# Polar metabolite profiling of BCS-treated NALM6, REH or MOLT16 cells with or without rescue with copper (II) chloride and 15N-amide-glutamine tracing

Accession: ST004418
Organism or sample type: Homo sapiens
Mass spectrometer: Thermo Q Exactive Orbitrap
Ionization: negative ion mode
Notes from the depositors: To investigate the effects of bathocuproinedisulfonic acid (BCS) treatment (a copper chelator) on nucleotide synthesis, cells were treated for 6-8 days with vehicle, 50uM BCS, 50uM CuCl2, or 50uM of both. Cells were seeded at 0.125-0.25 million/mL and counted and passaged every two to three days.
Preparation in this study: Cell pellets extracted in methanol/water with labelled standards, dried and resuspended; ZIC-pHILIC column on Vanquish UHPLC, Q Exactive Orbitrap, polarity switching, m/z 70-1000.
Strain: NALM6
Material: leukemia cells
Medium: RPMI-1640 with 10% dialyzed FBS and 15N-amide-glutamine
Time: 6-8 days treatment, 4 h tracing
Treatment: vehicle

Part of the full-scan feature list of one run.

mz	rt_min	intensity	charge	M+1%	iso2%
259.095	4.50	1.5e6	-	-	-
258.012	4.50	1.5e6	-	-	-
257.934	4.50	1.2e6	-	-	-
138.944	4.53	2.1e6	-	-	-
379.979	4.53	1.4e6	-	-	-
258.030	4.53	1.3e6	-	-	-
394.916	4.54	1.1e6	-	-	-
140.992	4.55	2.6e6	-	-	-
138.970	4.55	2.4e6	-	-	-
257.952	4.55	2.0e6	-	-	-
176.985	4.55	1.7e6	-	-	-
262.977	4.55	1.6e6	-	-	-
259.870	4.55	1.5e6	-	-	-
229.999	4.57	2.1e6	-	-	-
257.944	4.57	2.0e6	-	-	-
364.992	4.57	2.0e6	-	-	-
260.090	4.57	1.4e6	-	-	-
147.016	4.60	1.8e6	-	-	-
198.015	4.60	1.5e6	-	-	-
258.875	4.60	1.3e6	-	-	-
226.019	4.60	1.0e6	-	-	-
236.969	4.60	9.6e5	-	-	-
257.940	4.62	1.7e6	-	-	-
204.999	4.62	1.2e6	-	-	-
170.993	4.65	1.9e6	-	-	-
178.988	4.65	1.6e6	-	-	-
259.964	4.65	1.3e6	-	-	-
244.008	4.65	1.0e6	-	-	-
261.222	4.67	1.0e6	-	-	-
258.031	4.67	2.2e6	-	-	-
155.978	4.67	2.1e6	-	-	-
394.916	4.67	1.7e6	-	-	-
394.924	4.69	1.7e6	-	-	-
259.094	4.69	1.5e6	-	-	-
307.126	4.69	1.3e6	-	-	-
175.977	4.69	1.5e6	-	-	-
257.944	4.69	1.5e6	-	-	-
306.841	4.69	1.4e6	-	-	-
255.235	4.69	1.2e6	-	-	-
229.894	4.69	1.2e6	-	-	-
78.906	4.69	1.1e6	-	-	-
194.012	4.72	1.8e6	-	-	-
154.995	4.72	1.5e6	-	-	-
230.996	4.72	1.5e6	-	-	-
123.017	4.72	1.4e6	-	-	-
306.845	4.74	2.2e6	-	-	-
82.996	4.74	2.1e6	-	-	-
185.966	4.74	2.0e6	-	-	-
257.948	4.74	1.5e6	-	-	-
379.979	4.74	1.2e6	-	-	-
189.980	4.77	2.4e6	-	-	-
229.999	4.77	2.2e6	-	-	-
242.005	4.77	1.6e6	-	-	-
260.090	4.77	1.4e6	-	-	-
218.991	4.79	2.0e6	-	-	-
257.936	4.79	2.0e6	-	-	-
394.878	4.79	1.2e6	-	-	-
307.130	4.81	1.8e6	-	-	-
229.017	4.82	2.2e6	-	-	-
244.007	4.82	1.3e6	-	-	-
289.955	4.82	1.1e6	-	-	-
394.923	4.84	2.5e6	-	-	-
178.988	4.84	1.7e6	-	-	-
229.895	4.86	1.4e6	-	-	-
138.944	4.89	2.1e6	-	-	-
201.997	4.89	1.4e6	-	-	-
259.965	4.89	1.3e6	-	-	-
257.940	4.91	2.3e6	-	-	-
351.012	4.91	2.3e6	-	-	-
307.126	4.91	1.3e6	-	-	-
302.015	4.91	1.3e6	-	-	-
259.867	4.91	1.2e6	-	-	-
394.916	4.96	1.7e6	-	-	-
218.991	4.96	2.5e6	-	-	-
141.986	4.96	2.0e6	-	-	-
202.015	4.96	1.5e6	-	-	-
258.877	4.98	1.1e6	-	-	-
176.985	4.98	2.6e6	-	-	-
200.985	4.98	1.7e6	-	-	-
306.841	4.98	1.7e6	-	-	-
396.177	4.98	9.0e5	-	-	-
259.868	5.00	1.1e6	-	-	-
241.975	5.01	2.3e6	-	-	-
261.991	5.01	1.6e6	-	-	-
260.091	5.01	1.5e6	-	-	-
246.007	5.01	1.3e6	-	-	-
205.984	5.01	1.0e6	-	-	-
261.222	5.03	1.1e6	-	-	-
108.005	5.03	2.6e6	-	-	-
153.990	5.03	2.5e6	-	-	-
206.991	5.03	2.5e6	-	-	-
257.940	5.03	2.1e6	-	-	-
258.028	5.03	1.8e6	-	-	-
259.964	5.03	1.4e6	-	-	-
229.999	5.06	2.5e6	-	-	-
395.053	5.06	1.1e6	-	-	-
379.979	5.08	1.7e6	-	-	-
165.998	5.11	2.2e6	-	-	-
176.019	5.11	1.7e6	-	-	-
78.906	5.11	1.3e6	-	-	-
